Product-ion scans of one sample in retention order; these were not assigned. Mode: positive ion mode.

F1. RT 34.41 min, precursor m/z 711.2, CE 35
productMz = np.array([359.1,353.1,344.2,260.0])
abundance = np.array([100,7,14,7])

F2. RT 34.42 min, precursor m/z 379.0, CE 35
productMz = np.array([311.0,310.0])
abundance = np.array([100,31])

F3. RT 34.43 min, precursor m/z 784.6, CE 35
productMz = np.array([766.1,738.3,626.8,622.3,601.6,567.3,555.1,522.3,520.3,518.5,504.4,502.4,459.2,454.1])
abundance = np.array([7,13,7,8,13,16,51,44,85,16,100,80,11,32])

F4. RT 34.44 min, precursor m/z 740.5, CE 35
productMz = np.array([599.4])
abundance = np.array([100])

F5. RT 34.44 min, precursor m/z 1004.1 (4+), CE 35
productMz = np.array([1205.7,1161.4,1054.6,1034.6,943.8,934.7,892.3,878.4,770.7,470.3])
abundance = np.array([24,31,100,34,52,64,15,25,66,48])

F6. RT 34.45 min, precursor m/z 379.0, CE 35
productMz = np.array([311.0,310.0])
abundance = np.array([100,32])

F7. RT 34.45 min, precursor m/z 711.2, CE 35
productMz = np.array([359.0,353.0,344.2,260.1])
abundance = np.array([100,7,14,6])

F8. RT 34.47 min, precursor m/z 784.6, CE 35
productMz = np.array([766.6,601.5,596.4,545.4,522.2,520.2,504.5,502.2,306.1])
abundance = np.array([24,34,19,5,38,34,100,47,5])

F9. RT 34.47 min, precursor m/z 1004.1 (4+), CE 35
productMz = np.array([1311.0,1206.2,1163.3,1066.6,1063.1,1050.3,957.7,842.4,836.4,784.1,778.2,713.3,680.6,478.4])
abundance = np.array([43,9,100,30,10,31,31,50,11,23,43,19,22,13])

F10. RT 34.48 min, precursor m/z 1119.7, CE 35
productMz = np.array([1101.4,990.5,820.9,812.3,795.4,794.8,724.7,613.4,545.4,535.2])
abundance = np.array([100,16,16,54,41,29,42,37,36,34])

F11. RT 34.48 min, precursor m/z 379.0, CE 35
productMz = np.array([311.0,310.0])
abundance = np.array([100,29])

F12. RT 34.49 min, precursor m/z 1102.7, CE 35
productMz = np.array([1084.5,1044.6,892.4,666.3,665.2,648.4,647.2,633.2,607.9,607.1,487.3,486.2,485.3,339.1])
abundance = np.array([43,25,10,100,68,32,19,7,8,8,10,25,12,12])

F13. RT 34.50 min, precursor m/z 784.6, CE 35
productMz = np.array([738.0,628.1,622.3,573.2,522.6,521.9,520.1,504.3,502.8,502.2,439.4])
abundance = np.array([12,23,53,37,99,48,26,48,51,100,19])

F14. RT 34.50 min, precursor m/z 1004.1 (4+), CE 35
productMz = np.array([1101.2,992.7,975.2,958.2,907.0,609.2,517.4])
abundance = np.array([79,47,54,15,78,100,57])

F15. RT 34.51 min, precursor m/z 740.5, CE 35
productMz = np.array([599.4])
abundance = np.array([100])

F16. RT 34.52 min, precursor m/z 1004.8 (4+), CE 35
productMz = np.array([1272.2,1206.6,1193.3,1170.6,1064.1,1050.7,935.7,907.6,886.7,842.3,837.8,802.4,790.6,758.3])
abundance = np.array([34,63,32,100,95,82,55,33,38,33,70,38,40,48])

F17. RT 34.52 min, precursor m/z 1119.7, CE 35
productMz = np.array([1101.7,1061.4,1059.3,957.4,899.1,888.5,810.4,790.6,665.1,486.2,455.0])
abundance = np.array([28,42,30,100,9,50,38,32,22,50,13])

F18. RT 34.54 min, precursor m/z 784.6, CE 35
productMz = np.array([766.3,765.2,735.7,725.0,702.2,601.5,522.3,520.5,502.3,490.2,461.1,448.4,439.4,241.2])
abundance = np.array([13,8,17,10,20,15,54,44,100,9,7,12,18,14])

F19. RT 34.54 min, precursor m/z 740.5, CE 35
productMz = np.array([599.3])
abundance = np.array([100])

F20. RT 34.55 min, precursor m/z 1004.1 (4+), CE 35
productMz = np.array([1234.3,986.7,982.5,957.5,946.6,853.7,599.2])
abundance = np.array([100,46,47,45,44,59,38])

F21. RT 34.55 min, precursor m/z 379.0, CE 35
productMz = np.array([311.0,310.0])
abundance = np.array([100,33])

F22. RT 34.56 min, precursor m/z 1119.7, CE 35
productMz = np.array([1101.6,1057.6,954.7,853.1,795.1,614.5,583.5,572.5,501.4])
abundance = np.array([80,48,39,82,51,67,58,100,67])

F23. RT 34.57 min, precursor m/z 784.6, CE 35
productMz = np.array([766.1,724.7,717.4,610.3,594.6,553.5,522.6,520.4,511.1,504.3,502.6,453.3,225.0])
abundance = np.array([51,39,8,95,8,78,100,78,50,95,21,7,15])

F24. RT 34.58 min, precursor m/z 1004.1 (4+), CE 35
productMz = np.array([1501.4,1404.4,990.7,957.5,901.0,892.4,841.3])
abundance = np.array([15,86,67,25,26,100,25])

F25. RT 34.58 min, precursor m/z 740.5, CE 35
productMz = np.array([599.4])
abundance = np.array([100])

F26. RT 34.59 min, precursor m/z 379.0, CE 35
productMz = np.array([310.9,310.0])
abundance = np.array([100,43])

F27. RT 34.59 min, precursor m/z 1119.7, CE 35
productMz = np.array([1101.5,962.6,957.5,835.0,828.2,811.3,768.4,635.6,619.6,452.3])
abundance = np.array([49,43,10,21,13,11,37,8,39,100])

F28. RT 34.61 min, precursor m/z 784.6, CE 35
productMz = np.array([769.3,765.9,748.3,652.2,644.0,601.6,522.4,520.5,506.0,504.3,502.4,439.0,387.2,281.4])
abundance = np.array([35,11,10,13,48,26,56,28,30,100,24,14,23,10])

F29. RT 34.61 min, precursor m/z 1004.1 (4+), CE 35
productMz = np.array([1302.3,1204.2,1199.1,1198.2,1136.4,1056.0,1054.7,1017.5,984.9,958.3,871.9,865.8,828.5,678.8])
abundance = np.array([30,86,20,41,33,58,25,18,31,36,27,86,40,100])

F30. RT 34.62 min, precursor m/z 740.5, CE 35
productMz = np.array([599.4])
abundance = np.array([100])

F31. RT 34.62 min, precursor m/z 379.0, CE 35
productMz = np.array([311.0,310.0])
abundance = np.array([100,33])

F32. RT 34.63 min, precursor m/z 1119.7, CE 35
productMz = np.array([1102.4,1075.5,939.4,812.4,795.3,695.1,502.3])
abundance = np.array([100,68,51,32,26,41,28])

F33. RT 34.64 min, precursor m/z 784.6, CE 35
productMz = np.array([739.4,725.8,720.9,682.4,670.5,642.8,601.5,589.4,522.3,520.3,504.4,503.8,502.3,345.1])
abundance = np.array([7,9,17,19,9,6,9,16,70,37,100,18,46,8])

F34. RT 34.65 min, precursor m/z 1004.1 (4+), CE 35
productMz = np.array([1607.5,1505.0,1444.1,1412.5,1320.0,1269.2,1014.5,984.9,949.1,836.1,806.2,801.5,792.0,685.0])
abundance = np.array([67,24,38,19,32,16,87,56,100,53,17,31,31,47])

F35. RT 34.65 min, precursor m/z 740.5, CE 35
productMz = np.array([599.5])
abundance = np.array([100])

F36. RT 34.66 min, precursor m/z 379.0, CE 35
productMz = np.array([311.0,310.1])
abundance = np.array([100,39])

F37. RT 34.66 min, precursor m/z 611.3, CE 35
productMz = np.array([579.3,450.3,449.4,448.4,438.2,437.1,399.2,398.3,397.2,369.3,367.2,366.3,196.1,195.1])
abundance = np.array([37,100,70,28,15,10,91,70,41,8,14,8,10,15])

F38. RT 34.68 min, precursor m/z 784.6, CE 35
productMz = np.array([765.9,748.2,738.4,737.3,710.0,621.4,601.5,522.4,520.3,504.5,502.3,479.3,415.2,387.2])
abundance = np.array([23,11,58,43,10,23,20,43,79,100,33,18,9,21])

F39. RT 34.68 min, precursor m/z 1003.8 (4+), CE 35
productMz = np.array([1331.4,1242.5,1160.3,1090.5,986.1,933.2,913.9,743.5,717.2,608.5,570.5,505.7])
abundance = np.array([22,100,12,75,8,50,48,22,34,19,14,12])

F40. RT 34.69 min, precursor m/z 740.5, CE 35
productMz = np.array([599.4])
abundance = np.array([100])

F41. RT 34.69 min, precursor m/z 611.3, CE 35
productMz = np.array([579.4,578.7,450.2,449.2,448.2,438.3,437.2,399.2,398.2,397.2,369.2,367.2,196.1,195.2])
abundance = np.array([40,10,100,68,22,13,10,79,75,40,10,13,10,15])

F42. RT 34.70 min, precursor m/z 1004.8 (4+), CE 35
productMz = np.array([1243.3,1206.7,1193.3,1064.1,1050.9,958.2,957.6,945.2,944.0,907.4,857.8,766.6,765.5,663.7])
abundance = np.array([61,47,37,48,39,39,43,100,85,71,60,42,90,44])

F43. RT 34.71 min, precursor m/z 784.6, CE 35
productMz = np.array([760.7,642.3,603.2,601.3,553.3,522.6,520.4,505.6,504.5,503.0,502.3,425.9,371.2,318.5])
abundance = np.array([24,31,28,24,76,90,54,20,72,31,100,17,17,18])

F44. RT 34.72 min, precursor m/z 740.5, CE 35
productMz = np.array([599.4])
abundance = np.array([100])

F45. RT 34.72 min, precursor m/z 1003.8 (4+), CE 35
productMz = np.array([1449.7,1303.9,1242.1,1219.5,1132.4,786.7,591.1,488.3,337.2,312.2])
abundance = np.array([42,29,20,15,55,59,67,20,29,100])

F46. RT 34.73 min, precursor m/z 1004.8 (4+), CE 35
productMz = np.array([1189.7,1171.2,1170.3,1142.2,1101.6,1092.0,1050.3,991.5,969.0,958.6,866.3,865.3,842.2,670.8])
abundance = np.array([26,78,64,100,62,28,32,72,34,36,38,25,33,31])

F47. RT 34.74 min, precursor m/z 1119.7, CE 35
productMz = np.array([1101.2,957.4,776.3,742.6,652.2,650.7,471.8,373.0])
abundance = np.array([65,49,40,18,14,100,36,28])

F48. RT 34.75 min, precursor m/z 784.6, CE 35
productMz = np.array([767.3,766.3,699.5,643.2,601.6,585.3,522.3,520.2,504.4,502.5,459.1,445.0,443.6,359.3])
abundance = np.array([32,26,8,11,42,30,37,23,93,100,14,33,20,28])

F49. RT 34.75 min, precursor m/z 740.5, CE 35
productMz = np.array([599.4])
abundance = np.array([100])

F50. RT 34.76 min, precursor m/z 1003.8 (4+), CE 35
productMz = np.array([1206.6,976.4,954.0,841.6,442.3])
abundance = np.array([100,4,26,12,6])

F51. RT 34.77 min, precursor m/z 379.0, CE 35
productMz = np.array([311.0,310.0])
abundance = np.array([100,32])

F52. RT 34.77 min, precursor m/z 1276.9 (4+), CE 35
productMz = np.array([1725.2,1724.0,1719.2,1531.8,1487.7,1436.8,1224.0,1142.5,1100.6,1046.8,890.5,628.5,548.7,480.4])
abundance = np.array([28,22,24,23,75,18,100,42,34,12,37,21,20,19])

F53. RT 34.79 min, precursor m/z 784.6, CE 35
productMz = np.array([766.0,708.0,648.2,601.4,571.5,553.3,523.5,522.3,520.3,504.4,502.2,443.2,441.4,387.2])
abundance = np.array([11,9,6,21,10,58,30,63,100,65,92,31,14,10])

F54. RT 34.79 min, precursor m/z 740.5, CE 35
productMz = np.array([599.3])
abundance = np.array([100])

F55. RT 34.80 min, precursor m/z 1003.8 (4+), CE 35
productMz = np.array([1170.3,1132.5,1096.6,1048.8,986.0,968.6,892.5,663.9,305.1])
abundance = np.array([18,59,58,100,58,35,92,45,44])

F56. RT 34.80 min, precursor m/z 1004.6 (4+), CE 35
productMz = np.array([1478.9,1343.8,1170.6,1142.1,1133.5,1054.5,968.9,945.0,930.5,907.8,813.2,801.8,792.2,608.0])
abundance = np.array([56,41,32,39,40,37,64,73,43,84,50,39,100,65])

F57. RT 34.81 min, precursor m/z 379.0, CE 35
productMz = np.array([311.0,310.2])
abundance = np.array([100,43])

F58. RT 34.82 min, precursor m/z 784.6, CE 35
productMz = np.array([764.5,753.0,710.5,643.4,642.4,622.4,601.4,522.5,520.3,504.4,502.3,454.2,448.0,443.4])
abundance = np.array([12,9,6,11,14,26,15,31,21,38,100,8,7,9])

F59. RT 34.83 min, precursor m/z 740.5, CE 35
productMz = np.array([599.4])
abundance = np.array([100])

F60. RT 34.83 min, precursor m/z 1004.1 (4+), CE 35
productMz = np.array([1675.9,1474.5,1404.9,1304.1,1206.6,1193.3,1170.5,1064.5,1050.9,1050.2,958.4,842.3,837.8,816.1])
abundance = np.array([33,22,40,48,45,56,100,57,62,73,77,30,50,25])

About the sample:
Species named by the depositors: Spinacia oleracea
Instrument: LTQ-FT (Thermo Fisher Scientific)
Run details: cultivar: Kurohaminstarland; organism: Spinacia oleracea; tissue: leaf
Title: Comparison of leaf metabolites among spinach varieties
Repository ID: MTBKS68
